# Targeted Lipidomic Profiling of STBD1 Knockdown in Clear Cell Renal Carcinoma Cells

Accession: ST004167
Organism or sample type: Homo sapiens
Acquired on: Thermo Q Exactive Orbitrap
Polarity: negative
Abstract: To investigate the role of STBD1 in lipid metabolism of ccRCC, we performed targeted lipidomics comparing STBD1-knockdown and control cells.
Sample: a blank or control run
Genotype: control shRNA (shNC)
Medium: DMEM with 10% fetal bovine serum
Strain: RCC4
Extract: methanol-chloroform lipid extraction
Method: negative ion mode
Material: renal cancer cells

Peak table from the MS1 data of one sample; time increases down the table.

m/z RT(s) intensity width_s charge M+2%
471.333 642 2.2e4 31 - -
988.581 642 2.1e4 8 - -
309.208 642 1.9e4 11 - -
371.901 642 1.7e4 15 - -
225.077 642 1.5e4 39 - -
932.560 642 1.4e4 13 - -
1104.557 643 1.3e5 16 1 18
994.598 643 1.2e5 13 1 16
848.596 643 7.2e4 16 - -
239.949 643 6.5e4 67 - -
1098.539 643 5.6e4 13 1 -
884.569 643 5.1e4 13 1 -
306.938 643 3.3e4 73 - -
1053.556 643 2.7e4 14 1 -
846.602 643 2.6e4 8 - -
1230.504 643 2.2e4 8 - -
362.167 643 2.0e4 11 - -
243.124 643 1.9e4 33 - -
253.955 643 1.6e4 8 - -
299.187 643 1.5e4 18 - -
678.529 645 9.5e4 6 1 -
888.575 645 7.4e4 8 1 -
1094.528 645 5.7e4 18 1 49
866.654 645 5.6e4 8 1 -
649.552 645 5.1e4 7 - -
1162.516 645 4.2e4 14 - -
709.459 645 4.0e4 6 - -
1240.534 645 3.6e4 19 1 -
1308.518 645 3.4e4 6 - -
1130.572 645 3.1e4 18 - -
493.242 645 3.0e4 23 - -
1024.543 645 2.9e4 10 - -
248.984 645 2.6e4 24 - -
681.512 645 2.5e4 13 - -
940.550 645 2.2e4 11 - -
1120.537 645 1.9e4 13 - -
865.585 645 1.6e4 19 - -
724.519 646 1.3e5 6 1 -
644.463 646 8.2e4 6 - -
646.461 646 7.4e4 6 1 -
1172.546 646 5.6e4 18 1 -
1062.587 646 5.2e4 14 - -
248.985 646 3.3e4 106 - -
1234.514 646 2.2e4 11 - -
226.966 646 2.1e4 18 - -
1160.512 646 1.6e4 13 - -
991.634 646 1.4e4 10 - -
205.839 646 1.3e4 8 - -
786.527 648 1.2e5 8 1 -
1492.926 648 6.2e4 6 - -
854.514 648 5.6e4 10 - -
510.882 648 2.8e4 6 - -
255.197 648 2.6e4 37 - -
265.851 648 1.9e4 10 - -
588.899 650 3.9e4 6 - -
965.698 650 3.2e4 7 - -
514.893 650 3.1e4 13 - -
931.629 650 1.5e4 10 - -
211.061 650 1.5e4 18 - -
396.891 650 1.4e4 8 - -
894.629 651 5.3e4 5 - -
688.529 651 2.0e4 18 - -
269.176 651 1.8e4 72 - -
820.548 653 1.3e5 8 1 -
804.614 653 1.2e5 12 1 -
914.604 653 1.1e5 6 1 -
242.176 653 7.8e4 15 - -
888.535 653 6.3e4 8 1 -
1603.889 653 4.5e4 6 - -
754.622 653 4.2e4 6 - -
269.155 653 3.7e4 10 - -
421.227 653 3.4e4 13 - -
201.940 653 3.1e4 55 - -
283.265 653 3.0e4 16 - -
341.270 653 2.7e4 15 - -
941.623 653 2.5e4 11 - -
872.603 653 2.4e4 15 - -
373.224 653 2.2e4 52 - -
272.231 653 1.5e4 6 - -
210.077 653 1.3e4 11 - -
636.557 655 1.3e5 8 1 -
1580.085 655 1.1e5 5 1 -
938.489 655 1.1e5 13 1 48
265.148 655 8.3e4 31 - -
828.519 655 7.9e4 8 - -
844.481 655 7.2e4 8 1 -
1010.488 655 6.7e4 11 1 -
897.519 655 6.2e4 8 - -
864.510 655 6.1e4 10 1 -
1532.165 655 6.0e4 8 1 -
926.523 655 5.8e4 8 1 -
1289.845 655 5.8e4 7 1 -
653.549 655 5.4e4 6 - -
889.478 655 4.8e4 8 1 -
858.537 655 4.7e4 8 - -
740.561 655 4.4e4 21 - -
994.509 655 3.8e4 8 - -
215.092 655 3.6e4 37 - -
1071.458 655 3.6e4 12 1 -
974.535 655 3.5e4 34 1 -
